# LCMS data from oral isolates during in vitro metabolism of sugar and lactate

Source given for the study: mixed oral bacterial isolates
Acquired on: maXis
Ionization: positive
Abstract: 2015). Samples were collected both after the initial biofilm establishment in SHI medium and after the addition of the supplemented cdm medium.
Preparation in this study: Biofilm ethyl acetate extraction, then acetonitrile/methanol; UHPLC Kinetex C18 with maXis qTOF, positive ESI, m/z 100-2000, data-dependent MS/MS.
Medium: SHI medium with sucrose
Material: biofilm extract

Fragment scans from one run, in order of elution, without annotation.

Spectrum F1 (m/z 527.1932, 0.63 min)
267.0775=100 268.0739=35 267.1149=24 203.0792=22 361.0508=20 460.9126=16 362.8867=15 376.0338=14 438.0471=13 451.1661=13 484.0753=13 244.1018=12 269.0768=12 415.9742=12 498.7755=12 266.8031=12 293.0229=12 320.0409=12 184.0728=12 269.9652=12 138.0500=11 284.1285=11 359.0609=11 488.9861=11 176.0576=11 469.1256=11 484.9680=10 267.0304=10

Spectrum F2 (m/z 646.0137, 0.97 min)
644.0086=100 261.1255=16 644.0769=14 166.9754=11 424.9743=10 491.8079=9 390.0036=9 644.1230=9 430.9246=9 271.2373=8 317.0678=8 351.0144=7 413.0200=7 460.9810=7 296.9903=6 479.8903=6 646.0208=6 634.0151=6 580.6168=6 204.0798=6 588.7737=6 254.8807=6 339.9610=6 271.1587=6 364.8510=6 419.9448=6 278.9421=5 313.1756=5

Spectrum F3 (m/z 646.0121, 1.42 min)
644.0122=100 353.9116=12 280.9144=9 274.8966=8 610.7380=8 644.1459=8 335.0892=8 298.1115=8 283.1071=8 589.4202=8 640.4682=8 568.9789=8 611.6913=8 150.9650=7 182.9419=7 321.3153=7 155.0788=7 547.1160=7 351.0193=7 350.9225=6 495.0799=6 345.8506=6 519.1344=6 288.0625=6 322.8065=6 517.0140=6 382.9694=5 325.9283=5

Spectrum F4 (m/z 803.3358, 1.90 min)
283.1039=100 351.0152=52 349.0232=24 284.1096=21 345.0789=15 363.0884=14 547.1402=14 278.8690=14 351.1011=14 217.2138=13 280.0952=12 315.0299=12 461.0490=12 279.9089=12 182.1066=11 611.1378=11 337.0350=11 432.1632=11 350.0244=10 335.0873=9 560.1886=9 364.0994=9 577.2732=9 648.1728=9 284.1409=9 338.0869=9 547.1994=9 608.1808=9

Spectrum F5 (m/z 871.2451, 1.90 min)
351.0203=100 353.0175=27 611.1359=22 333.0563=15 352.0224=15 613.1365=14 644.0146=12 612.1337=10 414.0141=9 349.0228=9 413.0157=8 248.7198=7 109.8854=7 614.1113=6 334.0684=6 303.0361=6 352.0713=6 377.1177=6 593.8682=6 415.0138=5 225.8202=5 609.1372=5 573.1636=5 249.1181=5 414.7749=5 615.1360=5 647.0042=5 252.0793=5

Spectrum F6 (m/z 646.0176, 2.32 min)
644.0116=100 335.9341=13 644.0920=10 454.8260=9 626.8630=9 293.1353=9 467.9427=9 346.3980=8 271.0345=8 379.1396=8 273.0410=8 436.9955=8 424.9417=7 414.9737=7 554.1316=7 286.0587=6 238.1722=6 496.6072=6 595.7789=6 581.6617=6 646.0261=6 512.0121=6 564.9227=6 303.8848=5 309.3216=5 629.9376=5 267.1281=5 268.1590=5

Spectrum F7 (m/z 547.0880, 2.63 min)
318.9958=100 320.9962=43 283.0231=38 301.0277=37 337.0090=29 181.0966=21 338.0033=21 270.9893=19 339.0039=18 272.9966=17 231.1353=15 335.0165=15 240.9904=14 283.0775=13 320.0487=12 274.0108=12 319.0499=11 322.0070=11 454.4064=11 168.0998=11 304.0199=11 315.0024=11 303.0614=10 302.0277=10 547.0930=10 242.9882=10 299.0275=10 511.1156=10

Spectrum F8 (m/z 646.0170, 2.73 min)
644.0107=100 440.2594=9 572.0795=9 362.3343=8 382.9501=8 568.7183=8 362.0430=8 315.0500=7 242.1121=7 314.8595=7 437.0910=7 609.8984=7 547.9860=7 460.9597=7 494.9961=6 564.6960=6 297.8817=6 317.0219=6 568.8652=6 592.8857=5 402.9303=5 638.0610=5 202.9710=5 446.8993=5 621.8661=5 398.9024=5 538.9773=5 630.7910=5

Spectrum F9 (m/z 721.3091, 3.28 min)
511.1768=100 319.0501=90 513.1727=62 301.0376=39 512.1824=29 302.0395=27 510.1795=22 514.1743=21 303.0364=18 273.0473=16 321.0540=16 337.0611=16 342.0752=15 511.2757=15 233.1301=14 481.0621=13 478.9847=13 317.0542=13 320.0541=13 58.0605=12 77.0246=12 215.9880=12 298.9700=12 317.1313=12 339.0541=12 514.2226=12 317.0818=12 357.1047=12

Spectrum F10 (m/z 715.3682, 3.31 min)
331.1179=100 313.1065=84 505.2313=74 523.2415=56 295.0943=45 317.0548=40 524.2423=33 509.1801=33 193.1327=24 319.0474=22 511.1741=21 332.1234=19 303.1275=19 233.1201=17 331.1698=15 334.1362=15 313.2316=15 312.9960=14 321.1048=14 507.2189=14 506.2380=13 296.1089=13 286.8590=13 299.0421=13 207.0064=12 313.8265=12 348.1164=12 485.2172=12

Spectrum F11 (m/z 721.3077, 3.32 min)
319.0506=100 511.1760=94 513.1724=45 512.1772=43 321.0480=40 301.0381=31 337.0620=13 320.0538=11 339.0589=11 303.0337=10 514.1704=10 317.0533=8 531.1815=7 331.1146=6 511.0241=6 509.1777=5 233.1325=5 510.1801=5 508.2491=5 276.0498=4 187.9535=4 110.8773=4 334.0708=4 342.0775=4 527.2422=4 240.0593=4 533.1866=4 298.0117=4

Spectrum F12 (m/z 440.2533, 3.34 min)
233.1264=100 251.1362=24 211.1453=12 234.1300=11 230.0787=9 231.0747=5 397.9418=5 212.1547=5 227.9337=4 231.1150=4 163.1902=4 298.9700=4 252.1329=4 229.0247=4 246.9986=4 275.1832=4 68.9144=4 131.0001=4 213.1519=4 173.1499=4 232.9671=4 183.1112=4 150.9820=4 262.1479=4 235.9714=4 248.1308=4 110.9820=3 294.0683=3

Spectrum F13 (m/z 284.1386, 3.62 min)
245.1260=100 264.0999=31 130.0648=30 178.0759=17 253.0935=17 239.1364=15 154.0692=13 121.0822=12 126.0716=12 202.8492=12 279.8592=12 172.1157=12 203.1635=11 120.0790=11 164.9804=11 98.0610=11 170.0590=10 282.1050=10 160.0969=9 247.2362=9 147.8984=9 189.0386=9 245.8784=9 164.1160=8 257.0110=8 284.1349=8 211.1455=8 246.1247=7

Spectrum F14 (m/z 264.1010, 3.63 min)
264.1031=100 120.0584=42 145.0451=40 169.0572=37 73.8975=36 187.1927=35 163.0455=30 188.9838=29 190.0593=28 255.8298=28 168.9228=27 168.9848=26 203.0897=25 245.1276=25 204.9950=24 239.8499=23 195.0131=23 217.1083=23 205.0920=21 186.9643=20 170.0693=18 223.9805=18 220.9327=17

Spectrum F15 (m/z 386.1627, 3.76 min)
317.0595=100 345.0533=93 264.1010=67 140.0672=51 301.0877=42 299.0458=37 265.1094=27 228.0916=24 318.0662=22 347.0729=22 151.0456=16 283.1397=15 172.1078=15 319.0988=15 369.2037=14 264.1505=14 346.0543=13 142.9439=13 313.8725=13 154.0710=13 170.8298=13 256.9058=13 146.0957=13 184.1133=13 266.0948=13 267.1143=13 384.0632=13 283.0807=12

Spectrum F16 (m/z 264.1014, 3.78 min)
264.1017=100 245.1200=30 160.0530=28 134.0344=27 169.0559=23 154.0112=22 130.0677=21 158.0560=21 184.0458=20 228.1079=20 247.0923=20 127.1071=19 117.0650=18 171.0533=18 187.0133=17 118.0824=16 178.9470=14 236.9312=14 221.9918=14 178.0228=12 223.0919=12 120.0759=12 75.0090=10 227.0224=9

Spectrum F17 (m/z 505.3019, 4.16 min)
229.1545=100 230.1631=25 136.0796=13 354.1473=13 247.1143=12 416.9195=12 347.8979=11 358.9367=11 396.2784=11 403.0460=11 419.1915=11 413.2624=11 505.3087=10 444.7335=9 249.1574=9 138.0828=9 164.9217=9 198.9834=9 277.1517=8 334.9037=8 381.1743=8 393.0047=8 183.1570=8 188.9813=8 432.8746=8 185.0396=7 374.8015=7 344.9233=7

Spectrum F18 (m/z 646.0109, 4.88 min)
644.0104=100 274.0995=11 355.9975=8 289.0416=8 631.2350=8 338.0577=7 131.0002=7 646.0109=7 252.9448=7 643.7970=7 621.1175=7 422.9604=6 459.4200=6 268.2369=6 469.0567=6 499.0463=6 603.2398=6 270.0762=6 308.7518=6 476.9118=5 334.9836=5 643.9036=5 331.0984=5 457.1902=5 644.2416=5 332.7934=5 536.8884=5 446.9915=5

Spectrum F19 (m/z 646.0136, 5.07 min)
644.0087=100 253.1030=14 252.9796=13 319.2235=12 237.0292=12 549.8347=12 578.5015=12 502.0038=11 533.6921=10 126.0247=10 140.0636=10 298.1046=10 617.0125=10 188.0669=9 551.9435=9 215.9764=9 447.8073=9 216.9532=8 450.2630=8 261.1576=8 434.1037=8 507.7522=8 281.0643=8 286.8761=8 327.0993=8 376.8515=8 516.8863=8 533.2743=8

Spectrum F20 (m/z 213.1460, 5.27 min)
213.1451=100 211.1436=22 101.0598=6 169.0779=5 98.0629=5 167.1423=5 193.0968=5 131.0729=5 162.0115=5 185.1666=5 165.1105=4 84.8774=4 183.1488=4 195.9664=4 153.0759=4 53.0190=4 140.9023=4 164.9011=4 123.0786=4 172.1312=3 196.1389=3 155.1480=3 97.9881=3 131.9232=3 179.0985=3 133.9239=3 149.9384=3 118.1169=2

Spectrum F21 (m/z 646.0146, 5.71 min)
644.0104=100 448.9227=15 197.1118=13 264.1311=12 187.0895=11 561.5776=11 286.1257=11 300.8359=10 479.0762=9 533.2330=8 167.9735=8 436.9744=8 350.9038=8 438.2760=8 438.7714=8 372.7990=8 616.2029=8 399.2477=7 529.6677=7 483.9310=7 464.1788=7 517.2157=7 272.9784=7 295.1159=7 417.1021=7 644.1155=7 514.9398=7 526.8351=7

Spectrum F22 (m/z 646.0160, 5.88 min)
644.0079=100 492.7732=10 217.1111=10 266.9132=9 377.9439=9 572.0358=9 642.6929=9 255.1339=8 214.9957=8 375.8292=8 643.5902=8 643.3835=8 137.1289=8 319.2515=7 353.1039=7 459.1044=7 553.1625=7 567.6891=7 315.1342=7 345.2404=6 464.9753=6 511.2245=6 414.9284=6 594.4346=6 644.0997=6 538.9626=6 551.1586=6 623.0207=6

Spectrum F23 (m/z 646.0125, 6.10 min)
644.0117=100 644.2651=15 582.7504=15 229.1119=14 140.0331=12 202.9597=12 488.9864=12 562.2140=12 644.0842=11 583.0288=11 405.8725=10 436.9248=10 519.0214=10 590.0286=10 193.1136=10 287.1187=10 406.0327=9 393.0560=9 610.9642=9 378.1687=9 403.1259=9 524.2242=9 483.2013=9 230.1512=8 270.8479=8 378.8571=8 555.0521=8 644.1054=8

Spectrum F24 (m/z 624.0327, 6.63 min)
622.0297=100 540.0041=14 475.9910=6 477.9881=5 558.0156=5 413.9749=4 331.9507=4 393.9711=4 541.0087=3 351.9597=3 624.0341=3 455.9876=3 292.9184=2 289.9408=2

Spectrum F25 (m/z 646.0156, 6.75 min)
644.0075=100 484.7533=13 285.1614=11 314.1224=11 362.6972=10 184.9962=10 588.7636=10 158.0535=10 251.1742=9 252.1360=9 540.1403=8 329.1876=8 611.8925=8 554.9830=8 646.0073=8 590.0232=7 643.6763=7 249.0397=7 314.9333=7 299.1998=7 388.7991=7 419.2604=7 572.1503=7 573.0255=7 457.0242=6 644.3574=6 609.2598=5 416.9963=4

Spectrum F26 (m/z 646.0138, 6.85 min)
644.0075=100 613.2409=12 391.8901=11 433.1930=11 332.8950=11 372.2124=11 626.9025=11 386.7364=11 359.7430=11 172.9878=10 203.9605=10 630.4762=10 218.8988=9 436.8622=9 368.7990=9 615.3890=9 364.9079=9 426.1675=8 293.1216=8 627.3610=8 168.0946=8 223.1069=8 262.9855=8 554.9318=8 204.0741=7 227.1183=7 622.0344=7 99.8942=7

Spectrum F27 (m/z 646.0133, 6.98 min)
644.0077=100 644.1356=16 356.9733=15 139.0538=14 527.0677=14 325.1428=13 287.1353=12 288.1433=12 546.1863=11 438.8671=11 634.6757=11 590.1489=11 233.0976=11 300.9014=11 415.8039=10 474.1635=10 228.9373=10 433.2384=10 458.7215=10 472.1140=10 618.1584=10 644.2314=9 477.6892=9 510.8340=8 266.8095=7 378.9807=7 604.1287=7 251.1208=7

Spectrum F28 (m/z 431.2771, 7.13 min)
431.2774=100 395.2973=19 428.2998=15 302.1129=14 223.0177=14 294.9177=14 378.9767=13 303.1779=13 131.0024=12 346.0685=11 225.0558=11 335.0272=11 383.2765=11 246.1246=11 119.0868=11 348.0349=10 391.2330=10 401.3036=10 381.4380=10 429.7161=10 371.8361=10 197.1257=10 373.1942=9 410.3617=9 429.2671=9 324.3904=9 168.0868=9 317.1030=9

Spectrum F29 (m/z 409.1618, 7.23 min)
409.1615=100 343.1500=7 387.8437=6 366.0177=6 245.0719=6 171.9984=6 336.1163=6 130.0645=5 184.0729=5 337.2069=5 357.2516=5 137.0430=5 247.0457=5 319.0816=5 370.1748=5 350.3680=5 370.0180=4 280.9112=4 363.2127=4 367.1138=4 353.6762=4 309.7763=4 338.8552=4 263.1210=4 358.1389=4 248.0121=4 170.2147=3 197.1371=3

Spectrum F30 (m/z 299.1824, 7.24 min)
299.1832=100 117.0716=11 109.0681=10 297.2552=10 120.0825=9 257.2429=8 115.9558=8 144.9591=8 233.2223=8 118.9394=8 155.1012=8 165.0520=8 262.2576=8 276.2694=7 282.1319=7 139.0492=7 187.1494=7 225.9994=7 96.9207=6 124.9915=6 283.2749=6 255.1502=6 281.0811=6

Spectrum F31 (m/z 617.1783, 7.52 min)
560.1360=100 557.1866=83 291.9373=81 384.2153=74 383.2573=73 487.0935=71 351.9640=70 299.0836=69 559.1430=69 539.9988=68 483.1137=67 181.9431=66 288.9234=63 309.9543=63 528.1226=63 352.9366=61 133.9700=58 329.9493=58 388.1803=58 167.0139=57 393.9787=57 475.9853=57 476.6863=57 373.9514=56 573.1877=56 291.2290=53 349.1931=53 413.9732=53

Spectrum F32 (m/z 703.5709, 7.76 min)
644.0083=100 703.5769=20 184.0730=19 645.0152=16 366.2417=15 376.7510=13 536.2252=13 315.7275=13 669.2836=12 415.1433=12 215.0599=12 398.0290=12 391.1898=12 636.9411=12 429.0982=11 184.0977=11 431.8079=11 199.1824=10 545.1738=10 499.0994=10 147.0800=10 351.0750=9 645.1246=9 659.2369=9 505.1439=9 564.5395=8 660.1866=8 341.1714=8

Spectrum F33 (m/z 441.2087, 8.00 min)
441.2071=100 251.1205=12 351.3172=11 265.1108=10 213.0705=9 239.1547=9 199.8619=8 400.1378=8 186.9535=8 195.0575=8 357.0484=8 178.9177=8 384.2267=8 360.2445=7 312.8818=7 280.1352=6 380.2587=6 278.8723=6 380.8637=6 299.1042=6 214.0816=6 111.0805=6 234.9160=6 343.9197=6 369.0241=6 396.9273=6 243.1337=6 201.0609=5

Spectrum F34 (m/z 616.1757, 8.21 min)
616.1746=100 557.1601=44 558.1677=20 300.0676=14 557.0363=13 185.9764=11 418.9391=11 533.8804=11 486.7995=10 148.0653=10 559.1578=10 271.8170=9 499.1533=9 264.1376=9 204.0087=9 205.0862=9 391.9649=9 614.3046=9 299.0767=8 573.7160=8 597.8473=8 555.1702=8 586.2874=8 415.7797=8 540.4964=8 117.9572=8 427.0338=8 419.7940=8

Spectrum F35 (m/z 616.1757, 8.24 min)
616.1751=100 557.1638=79 558.1662=24 498.1523=18 559.1599=18 614.1808=13 557.2598=9 556.1735=8 555.1909=8 543.1478=7 111.0910=7 133.0650=6 164.9293=6 164.9804=6 227.1333=5 539.2310=5 535.9862=5 492.5312=5 421.8166=5 541.1992=5 502.0796=5 198.1403=5 253.1947=5 536.7182=5 544.1536=5 556.9989=5 614.2900=5 579.1138=5

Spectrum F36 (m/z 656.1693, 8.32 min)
616.1761=100 617.1782=38 557.1644=28 614.1753=11 558.1690=10 618.1771=9 616.2584=6 617.0964=6 616.7409=5 654.3925=5 612.2027=4 191.8862=4 557.2709=4 555.1721=4 499.1371=4 556.1713=4 543.2913=4 615.0784=4 389.8544=4 617.5212=4 314.3129=3 159.0122=3 548.0602=3 614.3539=3 617.2575=3 654.1535=3 620.8600=3 357.1950=3

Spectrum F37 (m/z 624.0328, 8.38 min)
622.0284=100 540.0043=12 413.9769=7 455.9854=6 477.9899=6 393.9750=6 475.9919=5 558.0159=5 331.9524=4 290.9234=4 541.0126=3 624.0325=3 289.9435=3 351.9575=3 415.9689=3 373.9650=3 457.9767=3 354.9382=2 353.9565=2 186.9641=2

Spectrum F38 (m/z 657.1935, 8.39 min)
616.1761=100 617.1792=40 557.1636=31 558.1661=14 614.1768=11 618.1784=10 615.1872=9 475.3289=5 616.2665=4 365.0108=3 617.2651=3 291.1646=3 543.1432=3 616.5585=3 396.6504=3 457.1521=3 495.1419=3 392.7998=3 619.2072=3 513.2047=3 126.0515=3 489.8218=3 572.3885=3 619.5209=3 635.1720=3 547.0370=2 555.1663=2 557.4119=2

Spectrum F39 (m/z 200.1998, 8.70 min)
200.2011=100 164.9318=15 182.0824=13 155.9687=13 134.1080=12 156.9633=10 158.9635=10 161.9407=10 174.9936=10 155.0788=9 182.9606=9 96.9402=8 115.9578=8 198.1292=7 75.0038=7 135.9397=7 168.0816=7 177.9565=7 197.1397=5

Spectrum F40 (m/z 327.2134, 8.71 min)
327.2129=100 137.1383=14 275.7837=13 280.6944=13 325.2359=12 178.1660=12 238.1781=11 194.0981=10 263.9081=10 283.9073=10 324.7808=10 290.1850=10 122.0179=10 211.1194=10 264.9846=10 290.9203=9 227.1122=9 285.2789=9 286.2837=9 278.0032=8 119.0521=8 211.0703=8 220.8825=8 272.9028=8 305.0464=8 163.1572=8 271.1553=8 258.8369=6

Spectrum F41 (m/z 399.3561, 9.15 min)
296.2936=100 297.2934=21 399.3621=20 379.3133=11 249.9976=8 367.0223=8 125.0004=8 298.3011=8 397.3195=8 316.1270=8 357.1529=7 380.3335=7 165.1618=7 278.8815=7 387.1980=7 239.9764=7 270.8054=7 188.9649=7 357.2891=6 256.0114=6 154.9675=6 184.0739=6 267.1670=6 293.9276=6 115.9602=6 245.9439=6 182.1845=6 208.8181=6

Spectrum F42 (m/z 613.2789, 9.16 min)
557.1623=100 613.2786=20 558.1659=17 555.1602=16 498.1461=13 423.1963=9 530.2720=8 281.0960=8 499.1497=7 300.0677=7 528.1319=7 337.1582=7 197.0673=7 251.1272=6 611.7112=6 225.0411=6 572.0319=6 499.0998=6 213.0853=6 120.0585=6 493.7496=6 195.0630=6 556.1671=6 558.0128=6 599.1508=6 337.8897=5 241.1387=5 288.2312=5

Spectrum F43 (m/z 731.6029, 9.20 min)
184.0756=100 98.9824=18 691.1824=18 125.0004=18 506.2571=16 631.0102=16 588.5660=16 731.5991=16 549.4756=15 356.9433=15 644.0154=15 158.0510=14 524.1692=14 333.9366=14 233.0733=13 185.0828=13 421.1838=13 404.9116=12 240.9009=12 657.1971=12 693.3268=12 499.0595=12 709.9972=12 711.2424=12 184.0350=11 409.7580=11 589.5068=11 658.2164=11

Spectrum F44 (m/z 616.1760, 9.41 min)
616.1733=100 557.1616=60 558.1614=18 498.1548=14 614.1720=11 555.1623=6 109.1054=5 319.2625=5 456.2088=5 498.9575=4 383.3428=4 451.0141=4 570.3831=4 384.9714=4 544.1379=4 311.2683=4 554.5338=4 555.2455=4 452.5182=4 467.0698=4 522.0915=4 543.1541=4 467.0397=4 556.1646=4 498.2162=4 614.4918=4 240.2289=4 322.6850=4

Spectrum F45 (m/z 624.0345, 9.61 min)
622.0291=100 540.0051=14 477.9856=9 393.9682=9 475.9930=7 331.9550=7 558.0170=6 455.9851=4 351.9636=4 395.9699=3 624.0365=3 456.9825=3 413.9757=3 245.9342=3 349.9569=3 289.9382=3 353.9557=3 125.9903=3 309.9559=2 291.9402=2 540.1127=2 414.9716=2 269.9341=2 329.9566=2

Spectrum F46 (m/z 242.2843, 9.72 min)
242.2842=100 120.0941=11 140.0589=10 220.9179=10 107.0553=9 189.9306=8 176.9819=8 136.9358=7 215.0133=7 99.1149=7 150.9649=6 226.1725=6 226.2353=6 238.7399=5 132.0648=5

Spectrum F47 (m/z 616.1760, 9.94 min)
616.1780=100 557.1616=66 317.2048=34 317.2409=14 559.1794=13 544.1533=13 321.2395=12 318.2003=12 521.6914=11 557.2516=11 136.0602=11 200.0164=10 499.1790=10 373.8894=10 424.0850=10 558.1539=10 325.1174=10 405.0993=10 573.1823=10 365.2911=9 464.2083=9 225.0587=9 479.2280=9 545.2385=9 578.4579=9 119.0910=8 387.1661=8 475.9888=8

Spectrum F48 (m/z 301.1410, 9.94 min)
301.1399=100 109.1011=12 233.1582=11 155.0885=10 245.0737=10 267.9437=10 122.0222=8 159.9333=8 299.0351=8 121.0119=8 284.2988=8 299.1142=8 196.9164=7 276.2591=7 137.0940=7 139.9859=7 51.9189=6 155.0168=6 219.1310=5

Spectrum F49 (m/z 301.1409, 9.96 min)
301.1404=100 268.1033=12 277.0263=12 135.1159=10 145.1289=10 263.0821=10 299.3447=10 179.8255=10 109.0991=9 132.9320=8 221.1041=8 299.1143=8 261.9001=7 137.1313=7 299.1556=7 221.0391=6 146.9619=6 245.0719=5 297.9123=5 273.0308=5 279.0449=5

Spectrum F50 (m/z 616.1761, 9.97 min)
616.1762=100 557.1622=68 558.1590=35 556.1683=21 335.2018=16 558.0076=16 337.0970=15 614.1765=13 558.2800=12 604.6074=12 306.1862=11 543.2586=11 235.2177=11 236.1577=11 477.9845=11 475.3198=11 560.1650=10 178.0440=10 354.3116=10 244.1265=10 485.1603=10 371.0086=9 149.0197=9 498.1628=9 468.2002=9 559.1752=9 232.9307=9 336.1232=9

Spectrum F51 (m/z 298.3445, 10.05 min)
298.3452=100 184.9529=76 111.1140=54 207.9283=50 256.2592=49 169.1218=47 269.1425=47 277.8241=43 205.1003=41 281.0574=41 149.0974=40 283.0337=39 219.2193=38 248.9894=38 257.1478=38 185.9437=36 291.8465=35 216.1691=33 249.8684=33 272.2102=33 266.9977=31 273.1753=31 279.2308=31 275.2543=29
